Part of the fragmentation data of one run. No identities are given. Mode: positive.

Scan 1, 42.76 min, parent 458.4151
98.0953	3%
116.1057	2%
156.1364	16%
174.1467	100%
325.3064	53%
440.4045	6%
458.4148	89%

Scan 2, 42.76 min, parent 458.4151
156.0511	6%
174.0782	49%
325.3170	100%
440.3816	10%
441.3803	3%

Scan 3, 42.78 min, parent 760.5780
183.9955	100%
281.0697	2%
431.2466	3%
496.4909	5%
504.3590	3%
505.1605	3%
520.4273	2%
522.4392	5%
575.6074	6%
601.6482	6%
619.5350	85%
663.5717	2%
742.5579	79%
743.5947	6%

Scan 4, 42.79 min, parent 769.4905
95.0846	9%
120.9647	75%
121.0999	7%
135.1154	8%
184.0710	49%
195.0005	12%
311.2544	100%
313.2697	24%
333.2354	9%
337.2696	20%
339.2851	95%
361.2673	6%
431.2113	22%
459.2432	17%

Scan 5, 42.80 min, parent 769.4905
311.2841	3%
333.2466	3%
339.2595	7%
361.3123	3%
431.2132	100%
433.1388	15%
457.1923	29%
459.2444	93%
460.1371	3%
485.4158	3%
709.5671	3%
710.5208	13%
751.5382	17%
769.4827	16%

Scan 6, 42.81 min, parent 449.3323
105.0049	32%
109.0757	39%
109.0994	36%
132.0519	35%
192.1128	62%
255.0017	36%
260.9884	59%
287.0187	30%
289.1634	36%
298.2767	100%
358.8160	33%
403.3043	34%
409.7838	57%
428.0466	31%

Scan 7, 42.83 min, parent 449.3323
192.1716	10%
256.9492	6%
269.0200	8%
291.3153	11%
298.2676	10%
387.4487	7%
389.1363	13%
393.1700	100%
405.1774	14%
418.7659	12%
431.3632	67%
432.1926	29%
433.0565	8%
440.2866	7%

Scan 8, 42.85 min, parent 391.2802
113.0524	26%
148.9429	88%
166.9442	19%
261.0605	24%
279.0738	100%
373.2557	8%
374.3233	3%

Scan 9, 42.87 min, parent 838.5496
184.0668	22%
207.8555	14%
452.3852	16%
548.7793	18%
653.4674	39%
655.6479	29%
694.7260	19%
740.7189	25%
750.7101	24%
758.5667	25%
779.6404	100%
781.7064	17%
820.7728	34%
821.4657	21%

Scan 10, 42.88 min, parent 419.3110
85.0792	7%
127.0507	32%
148.9695	34%
265.1957	3%
275.0740	100%
289.0394	2%
293.1495	19%
401.4046	4%
402.3244	3%

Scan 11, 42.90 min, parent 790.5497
184.0393	37%
435.2390	50%
437.1663	31%
461.2238	34%
463.3024	59%
549.2496	10%
591.5096	19%
605.6405	100%
649.6301	22%
730.2821	10%
731.6608	40%
747.7454	13%
772.6621	75%
773.7410	16%

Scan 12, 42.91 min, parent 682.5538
252.2657	12%
256.2604	3%
264.2655	100%
282.2758	11%

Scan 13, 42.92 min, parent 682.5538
256.2761	3%
264.1721	58%
427.3450	2%
444.3866	4%
490.4742	3%
502.5131	100%
503.5356	3%
504.5026	20%
520.5277	29%
521.5060	3%
623.4036	2%
624.4299	4%
664.4006	7%
665.3639	6%

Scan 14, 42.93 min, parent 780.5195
105.1384	3%
119.0851	4%
146.9799	16%
184.0709	100%
186.0756	4%
207.9954	8%
545.4937	3%
575.4933	6%
587.9193	3%
597.4765	25%
614.4425	3%
639.4870	7%
675.7701	3%
721.4656	13%

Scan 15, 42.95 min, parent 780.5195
562.4280	6%
639.5565	6%
650.5352	5%
695.5643	5%
698.8833	5%
721.4956	100%
722.8265	6%
723.4658	9%
724.5200	5%
737.5341	17%
746.6775	4%
752.4679	6%
762.5106	15%
763.6245	4%

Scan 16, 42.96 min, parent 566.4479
104.1059	100%
124.9984	4%
184.0710	18%
566.4474	44%

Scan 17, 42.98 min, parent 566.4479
184.0778	29%
372.1625	36%
436.3323	18%
489.4292	23%
505.3926	49%
507.3289	42%
509.7550	29%
510.4294	47%
523.1201	19%
531.3693	19%
535.6436	18%
548.5453	72%
549.4116	100%
558.2525	18%

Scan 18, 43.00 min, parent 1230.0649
547.2668	48%
592.9979	41%
674.9989	100%
703.1393	50%
851.1876	59%
865.6677	92%
881.8435	46%
917.4203	41%
987.5518	42%
1148.6552	44%
1149.3287	75%
1165.1272	92%
1211.7603	59%
1213.0875	59%

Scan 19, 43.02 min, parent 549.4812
95.0845	100%
96.0878	15%
97.1001	42%
109.0999	58%
111.1156	26%
121.0997	48%
123.1154	44%
135.1150	46%
137.1307	24%
237.2180	27%
239.2336	17%
378.3961	28%
396.4061	15%
549.4811	45%

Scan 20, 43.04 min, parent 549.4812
221.0740	8%
237.2061	9%
238.2157	12%
239.2676	6%
240.2177	8%
266.3044	4%
295.2187	5%
369.1274	7%
443.0802	6%
476.4938	4%
490.3895	4%
507.4513	15%
532.4638	100%
533.2430	34%

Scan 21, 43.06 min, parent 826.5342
184.0220	28%
490.4395	13%
508.4581	8%
539.4396	7%
606.5981	16%
641.6416	22%
646.4858	10%
653.2731	10%
741.5416	8%
767.6622	20%
799.8838	9%
808.7355	38%
809.4296	14%
826.5332	100%

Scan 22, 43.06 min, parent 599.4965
91.0532	22%
93.0689	52%
95.0845	100%
97.1000	21%
105.0688	21%
107.0843	41%
109.0999	58%
119.0843	25%
121.0998	61%
123.1154	39%
133.0994	27%
135.1151	46%
149.1307	25%
599.4950	90%

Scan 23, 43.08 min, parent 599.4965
245.1898	42%
263.2868	72%
311.2979	85%
317.2580	38%
319.3092	100%
337.4060	29%
339.3607	92%
525.4814	30%
527.1467	29%
539.1940	38%
543.5551	29%
581.3081	100%
582.4490	41%
591.0682	43%

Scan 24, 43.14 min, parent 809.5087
146.9795	15%
178.1246	4%
184.0710	100%
185.0737	11%
361.7132	4%
453.1713	4%
541.4126	9%
591.3149	8%
622.6572	4%
626.5111	17%
630.6642	4%
702.2626	4%
748.5131	4%
750.5059	4%

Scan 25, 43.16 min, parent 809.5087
184.0207	9%
372.2769	9%
499.2632	12%
506.2896	8%
567.3036	10%
591.4315	27%
721.6329	11%
724.5009	24%
746.4491	8%
750.5526	100%
751.6748	14%
778.4651	15%
791.6064	34%
792.4547	8%

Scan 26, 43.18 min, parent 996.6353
492.5873	23%
605.6478	4%
671.7867	4%
834.6802	25%
856.5651	5%
879.8428	4%
909.5742	4%
911.5308	16%
912.6184	3%
915.3767	3%
978.1964	13%
978.8025	100%
979.6249	4%
982.4805	3%

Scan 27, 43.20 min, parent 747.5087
184.0521	100%
185.0418	9%
313.3288	5%
364.3467	9%
365.2872	6%
547.3624	4%
606.6489	7%
623.6549	4%
649.5302	7%
687.5154	7%
688.6011	7%
728.8433	10%
729.5928	16%
730.5286	5%

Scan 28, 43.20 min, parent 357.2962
105.0602	5%
115.0375	81%
116.1256	4%
133.0497	5%
183.9520	5%
227.9223	16%
267.9651	35%
268.7616	5%
285.0034	7%
287.0034	27%
292.2241	5%
296.2939	9%
316.8538	100%
326.8495	29%

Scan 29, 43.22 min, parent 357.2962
113.0379	10%
114.9949	23%
133.0858	28%
226.9629	21%
237.2109	3%
239.1494	4%
245.1581	100%
257.1431	4%
265.3007	4%
268.9773	7%
313.1375	7%
322.1793	4%
339.2184	34%
340.0856	11%

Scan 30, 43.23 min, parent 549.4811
95.0845	44%
97.1001	20%
109.0999	34%
111.1156	12%
121.0997	26%
123.1154	21%
135.1151	20%
137.1307	12%
149.1305	10%
219.2077	9%
237.2184	20%
239.2340	11%
377.3924	16%
549.4807	100%

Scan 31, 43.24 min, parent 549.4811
135.0864	5%
211.2138	5%
219.2040	8%
237.2009	45%
239.2037	27%
265.2128	9%
293.2401	8%
395.4278	27%
475.4474	12%
493.4204	8%
530.4857	9%
531.4490	100%
532.4647	5%
540.6709	5%

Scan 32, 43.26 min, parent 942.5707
604.3409	52%
728.6234	41%
739.2533	28%
775.5287	40%
778.6750	32%
780.6143	46%
822.6357	43%
854.5394	44%
857.5704	100%
858.7732	30%
915.4891	48%
923.8032	31%
924.7004	75%
926.2351	46%

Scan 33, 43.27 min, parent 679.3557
108.9879	5%
133.0845	9%
172.1927	5%
182.8488	5%
184.0708	100%
185.0750	15%
186.0752	11%
206.7908	4%
248.2040	6%
281.2427	4%
452.7119	5%

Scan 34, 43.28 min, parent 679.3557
184.1980	21%
185.0634	9%
309.2469	10%
330.2602	15%
361.2481	12%
363.1886	8%
491.5224	8%
594.5373	8%
603.3563	9%
618.4156	10%
619.3687	15%
635.3710	16%
661.5045	37%
662.5012	100%

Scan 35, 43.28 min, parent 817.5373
116.0808	4%
123.0741	4%
148.1443	4%
184.0707	100%
185.0745	8%
195.0001	17%
198.9718	4%
219.1744	5%
439.1346	4%
461.2036	5%
479.2113	9%
538.6144	4%
560.0735	4%
599.0787	4%

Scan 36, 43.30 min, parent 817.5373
433.2651	46%
461.2740	54%
463.2995	94%
497.3327	26%
505.2939	51%
599.4424	80%
632.7465	69%
645.4518	100%
744.0905	44%
758.6232	73%
774.4415	27%
785.6467	31%
799.5609	83%
800.6699	33%

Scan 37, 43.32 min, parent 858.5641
184.0506	75%
524.3521	18%
673.7468	82%
704.5909	20%
718.6122	27%
771.6801	62%
774.0143	22%
798.4706	38%
799.6204	63%
815.3926	28%
820.5337	21%
826.6879	37%
840.4283	100%
841.5354	86%

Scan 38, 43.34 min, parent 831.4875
183.9775	2%
265.0062	3%
282.9407	100%
549.4626	38%
571.4917	30%
575.4146	3%
589.5645	4%
772.4919	5%
813.5581	4%

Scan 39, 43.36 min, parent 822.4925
164.0046	7%
184.0710	3%
219.1715	14%
245.1480	3%
282.1432	3%
325.1482	6%
368.1539	25%
382.1690	6%
386.1639	16%
586.3173	34%
601.3401	5%
604.3282	15%
766.4310	6%
822.4930	100%

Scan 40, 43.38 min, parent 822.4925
270.2333	3%
325.2176	8%
368.1483	23%
382.1871	9%
386.1443	16%
548.3223	2%
586.3295	100%
588.2456	6%
601.4419	3%
604.3494	44%
763.5332	3%
765.4415	4%
766.4528	32%

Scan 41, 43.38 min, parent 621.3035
147.1149	5%
159.0784	5%
215.1401	11%
223.0487	12%
243.1713	4%
244.9938	4%
271.2021	22%
279.1107	17%
335.1728	12%
377.0869	6%
433.1484	36%
453.1166	12%
509.1780	21%
621.3016	100%

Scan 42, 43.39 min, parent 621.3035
215.1093	4%
241.1882	8%
271.1694	14%
279.0575	10%
335.1714	18%
377.0890	5%
433.1375	27%
453.1440	9%
509.1689	41%
565.2570	100%
604.4544	3%

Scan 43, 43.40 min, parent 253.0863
95.0845	10%
108.9254	45%
116.9667	30%
123.1154	6%
126.9356	10%
132.9613	13%
150.9541	15%
168.9820	100%
192.9998	14%
195.0336	39%
211.0277	15%
229.9205	20%
235.2023	8%
239.9162	6%

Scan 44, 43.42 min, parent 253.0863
149.1953	4%
151.1533	5%
168.9940	8%
175.0153	6%
177.0962	3%
192.9735	27%
195.0091	100%
197.1839	5%
207.2560	7%
211.0280	50%
217.2657	9%
225.2022	3%
235.1149	65%
236.2516	6%

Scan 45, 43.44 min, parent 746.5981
183.9839	100%
339.3008	2%
364.2488	27%
383.2812	18%
482.4324	3%
491.2690	2%
547.4442	7%
561.5405	2%
605.6108	15%
623.6969	3%
686.7656	2%
687.5216	15%
728.5317	13%
729.4725	6%

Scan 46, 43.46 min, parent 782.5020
146.9799	8%
184.0709	28%
219.1714	100%
260.1613	44%
303.1667	21%
346.1720	29%
577.5102	3%
599.4930	7%

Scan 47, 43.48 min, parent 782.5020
184.0166	5%
219.1571	5%
260.0970	32%
303.1464	8%
346.0804	34%
564.3563	100%
599.6038	4%
641.6201	8%
684.5353	2%
723.5044	40%
764.6018	6%
782.4908	9%

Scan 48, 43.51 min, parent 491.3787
327.2795	17%
403.2377	16%
406.3337	17%
415.4097	18%
431.2222	39%
433.1823	17%
446.3180	13%
449.1135	15%
455.3692	13%
459.9404	15%
461.0837	17%
473.5496	100%
474.3333	19%
482.9238	48%

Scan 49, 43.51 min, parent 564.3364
133.0843	2%
219.1715	100%
260.1614	30%
346.1721	37%

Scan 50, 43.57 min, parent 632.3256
294.1090	18%
296.1804	21%
527.4127	86%
543.3354	19%
545.5112	35%
561.1744	31%
562.2233	45%
571.6752	30%
574.4064	22%
576.3230	78%
587.9040	59%
614.5836	100%
615.4307	24%
622.8643	34%

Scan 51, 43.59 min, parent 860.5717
184.1239	30%
503.2704	26%
504.3322	52%
521.2543	45%
522.5166	48%
551.4835	26%
600.6910	54%
675.7228	60%
773.6152	100%
786.5366	38%
801.7699	32%
828.3761	47%
842.8141	92%
843.6755	70%

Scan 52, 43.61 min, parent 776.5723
184.0710	100%
184.9891	8%
219.1447	4%
385.2322	5%
481.5844	5%
590.6383	7%
591.6151	9%
635.6443	7%
713.3914	5%
714.5394	7%
716.4141	7%
733.1794	12%
758.7305	39%
759.6890	4%

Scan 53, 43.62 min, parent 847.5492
184.0707	41%
205.1558	15%
219.1714	100%
224.8972	7%
280.9705	21%
298.9880	38%
311.2536	14%
313.2703	17%
479.2706	7%
549.4781	23%
551.9560	8%
552.3334	9%
587.7502	7%
703.4041	13%

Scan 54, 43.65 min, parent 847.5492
298.9875	38%
517.2333	45%
519.2185	17%
552.3375	69%
573.4957	20%
577.3527	12%
593.2694	30%
611.2667	20%
662.7167	39%
703.4602	47%
770.4973	100%
788.5153	39%
789.5896	15%
829.6285	72%

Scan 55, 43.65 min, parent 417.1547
117.0087	2%
147.0187	4%
147.1150	19%
161.1303	2%
165.0290	5%
189.1611	2%
210.9889	2%
215.1401	4%
223.0489	6%
228.9995	25%
279.1110	4%
305.0298	6%
361.0919	12%
417.1537	100%

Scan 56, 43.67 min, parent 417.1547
147.0401	3%
159.1019	4%
164.9890	3%
215.0929	15%
223.0669	16%
228.9110	17%
271.2228	4%
279.0736	56%
305.0738	23%
335.1162	67%
361.0733	100%
381.2784	3%
399.2125	18%
400.2252	3%

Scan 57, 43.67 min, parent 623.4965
91.0533	53%
93.0689	40%
95.0846	65%
105.0687	38%
107.0845	25%
109.1000	41%
117.0685	32%
119.0843	42%
123.1156	22%
131.0841	45%
133.0998	24%
145.0995	25%
184.0710	26%
623.4963	100%

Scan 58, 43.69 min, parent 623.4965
131.0845	13%
171.0905	14%
183.0869	18%
239.2244	18%
293.2229	22%
313.2573	96%
337.1749	60%
339.3410	39%
367.2776	19%
435.2843	17%
511.0382	18%
563.4463	15%
567.3039	100%
605.5032	19%

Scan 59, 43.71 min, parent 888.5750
287.0215	20%
320.9221	11%
592.6995	10%
748.3770	10%
763.4358	10%
790.6398	11%
801.6577	100%
803.7950	13%
825.5437	12%
828.4338	23%
830.6609	12%
832.6041	11%
856.6759	14%
870.6913	44%

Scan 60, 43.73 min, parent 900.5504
453.5042	14%
544.2841	13%
560.5000	15%
640.4241	27%
715.6721	17%
733.4553	13%
749.5393	14%
813.5814	19%
815.6582	100%
842.7031	17%
860.2880	21%
865.9608	19%
882.5908	25%
883.7410	21%

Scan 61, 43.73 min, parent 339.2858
93.0688	8%
95.0845	31%
97.1001	28%
107.0843	9%
109.0999	23%
111.1156	14%
121.0997	24%
123.1153	10%
135.1151	24%
149.1305	14%
163.1460	7%
247.2387	6%
265.2493	8%
339.2851	100%

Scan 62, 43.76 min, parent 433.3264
98.9831	100%
149.0214	48%
208.9511	12%
210.9470	18%
369.6641	2%
389.1153	2%
405.4367	2%

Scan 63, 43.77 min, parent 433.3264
85.1218	20%
127.0607	51%
141.1134	55%
149.0164	13%
208.9861	9%
210.9968	9%
275.1597	100%
289.1069	87%
293.2526	23%
307.2104	27%
318.9154	14%
320.9464	98%
322.9054	85%
416.3278	9%

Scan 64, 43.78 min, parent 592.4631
104.1059	100%
124.9984	3%
184.0711	17%
592.4622	41%

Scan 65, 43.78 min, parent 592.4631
183.9896	16%
494.6990	9%
505.4092	11%
515.3646	20%
522.1556	100%
531.3779	18%
532.4447	13%
533.3705	9%
534.5154	22%
547.4115	9%
573.4804	22%
574.4329	84%
575.3286	50%
583.9988	26%

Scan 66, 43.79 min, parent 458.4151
98.0954	3%
116.1057	3%
156.1364	18%
174.1467	100%
325.3063	58%
440.4046	6%
458.4147	96%

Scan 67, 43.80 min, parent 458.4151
156.0959	6%
174.1685	39%
325.2995	100%
326.3931	2%
440.4523	17%
441.3326	9%

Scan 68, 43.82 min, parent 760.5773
184.0104	100%
184.9816	4%
281.0289	2%
496.4792	3%
505.2148	3%
522.3542	2%
575.5568	7%
601.6486	4%
619.5632	63%
717.4464	2%
742.5759	49%
743.5439	5%

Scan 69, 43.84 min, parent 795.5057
95.0845	3%
120.9647	69%
121.0997	2%
184.0709	21%
185.0747	3%
195.0002	12%
337.2697	96%
339.2851	100%
359.2510	23%
361.2665	13%
439.2177	3%
441.2321	3%
457.2270	61%
459.2424	60%

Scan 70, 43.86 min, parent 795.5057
337.2863	4%
339.2921	5%
359.2890	7%
361.2505	2%
457.1953	100%
459.2180	82%
736.5754	2%
777.5458	12%

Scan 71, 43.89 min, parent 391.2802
71.0976	9%
113.0970	28%
149.0039	79%
166.9933	18%
261.0154	23%
279.0930	100%
373.2629	8%

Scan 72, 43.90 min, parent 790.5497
184.0752	19%
430.4857	9%
437.4488	9%
463.3541	21%
493.4844	8%
520.2592	7%
572.4353	15%
591.6624	16%
605.6719	100%
687.5099	8%
731.5071	22%
747.5474	11%
772.7229	29%
773.6626	13%

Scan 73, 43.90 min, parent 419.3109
109.0993	2%
117.0692	5%
124.9537	2%
135.0790	2%
149.0215	100%
153.0532	6%
220.0669	2%
265.2501	4%

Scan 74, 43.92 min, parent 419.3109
85.1027	10%
127.0648	43%
149.0053	32%
261.0482	4%
265.2305	4%
275.1364	100%
289.1256	6%
293.1515	32%
359.2622	2%
401.2949	18%
402.2256	7%

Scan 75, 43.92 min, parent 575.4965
95.0845	53%
97.1001	29%
107.0843	13%
109.1000	34%
111.1156	15%
121.0998	40%
123.1154	19%
135.1152	41%
137.1308	11%
149.1306	20%
219.2079	12%
237.2183	22%
265.2492	22%
575.4968	100%

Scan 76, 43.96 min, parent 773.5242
184.0705	100%
185.0636	16%
339.4206	9%
492.1428	21%
497.4110	13%
579.5879	15%
590.6667	9%
689.1262	11%
695.6743	11%
714.3199	50%
714.9640	21%
745.1814	10%
755.7572	73%
756.7357	15%

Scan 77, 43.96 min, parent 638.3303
184.0709	100%
185.0744	30%
186.0751	16%
393.0840	2%
525.1765	2%
526.1757	9%
581.2328	4%
582.2381	24%

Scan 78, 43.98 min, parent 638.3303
184.0754	33%
184.9979	10%
186.1295	3%
526.2770	5%
568.1840	2%
578.4833	2%
580.4899	4%
581.2600	12%
582.2625	100%
594.4899	2%
620.4058	6%
621.4843	14%

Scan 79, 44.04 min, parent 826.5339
184.1109	37%
484.3774	14%
589.1934	12%
606.4276	32%
619.7589	21%
632.5304	19%
646.5580	100%
739.5660	26%
741.5835	11%
767.5426	45%
770.4539	13%
790.6129	38%
808.5917	95%
809.5374	13%

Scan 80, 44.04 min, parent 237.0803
116.9667	100%
134.9770	11%
152.9874	3%
195.0337	81%
237.0800	2%

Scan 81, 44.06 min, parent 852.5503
116.8561	3%
184.0709	100%
207.9948	5%
286.9863	12%
297.7559	4%
416.1750	4%
443.3372	4%
589.1594	3%
634.3353	12%
721.2453	4%
740.3569	4%
765.4290	10%
792.4808	6%
824.6877	4%

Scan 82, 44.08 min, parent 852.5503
268.9111	19%
286.9828	97%
597.1169	19%
634.3579	57%
667.4442	25%
764.5371	51%
765.4368	31%
778.3749	21%
792.6855	87%
793.6329	100%
794.7883	28%
795.5173	23%
796.6165	44%
834.6405	64%

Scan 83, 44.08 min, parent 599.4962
91.0532	30%
93.0689	67%
95.0845	100%
97.1000	21%
105.0686	22%
107.0843	50%
109.0999	51%
119.0841	31%
121.0997	64%
123.1154	25%
133.0996	25%
135.1151	37%
147.1150	14%
149.1307	15%

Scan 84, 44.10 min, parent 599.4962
311.2924	29%
313.2562	100%
317.2575	7%
337.3055	14%
339.2828	69%
365.3914	5%
453.4672	10%
475.3840	6%
525.4913	9%
539.3926	7%
540.7693	6%
543.4919	6%
581.3510	9%
582.5311	15%

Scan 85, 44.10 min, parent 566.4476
104.1059	100%
124.9983	3%
184.0710	17%
566.4470	42%

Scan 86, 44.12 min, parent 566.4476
314.8091	12%
335.0743	8%
347.3199	8%
372.1011	21%
481.0274	12%
507.3620	14%
510.2133	21%
511.4124	11%
523.2968	14%
524.6166	12%
531.5459	15%
534.7841	7%
548.4786	85%
549.4387	100%

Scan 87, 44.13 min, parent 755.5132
95.0844	25%
109.1001	14%
123.1159	11%
135.1152	10%
146.9799	21%
155.0084	100%
184.0709	57%
263.2333	16%
337.2694	84%
339.2855	42%
527.4746	34%
571.4667	10%
601.5118	11%
681.4727	13%

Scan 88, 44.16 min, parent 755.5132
337.2721	46%
339.2292	27%
419.1287	7%
527.6182	6%
569.4462	7%
583.6064	8%
614.6156	7%
663.5526	19%
681.4999	43%
695.6566	16%
696.5857	11%
736.6537	6%
737.5529	100%
738.3458	6%

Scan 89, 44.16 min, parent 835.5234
146.9806	12%
184.0710	100%
185.0751	8%
257.7430	6%
343.1624	10%
352.2705	7%
457.1924	12%
475.2037	7%
479.1819	18%
652.5918	14%
738.8937	7%
748.4846	92%
761.4163	9%
803.7314	6%

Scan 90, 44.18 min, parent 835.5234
355.0603	8%
399.1607	9%
475.3180	10%
479.2811	58%
481.3100	15%
497.2130	54%
499.1584	13%
618.3601	8%
685.5925	8%
748.5674	100%
761.6753	18%
776.6843	41%
792.5837	14%
817.6584	32%

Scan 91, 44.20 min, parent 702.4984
184.0098	100%
219.1691	4%
220.1147	5%
306.0816	7%
364.3121	7%
484.2439	26%
503.3223	10%
524.2932	11%
643.5419	14%
658.5471	2%
684.4321	8%
685.5412	5%

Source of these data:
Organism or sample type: Homo sapiens
Mass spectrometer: LTQ Orbitrap Velos
Time: 24 h
Method: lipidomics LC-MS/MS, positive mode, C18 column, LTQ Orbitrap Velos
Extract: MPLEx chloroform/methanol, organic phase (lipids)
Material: cultured lung cells, lipid extract
Strain: Calu-3
Treatment: pandemic H1N1 influenza virus (Cal04)
Dataset: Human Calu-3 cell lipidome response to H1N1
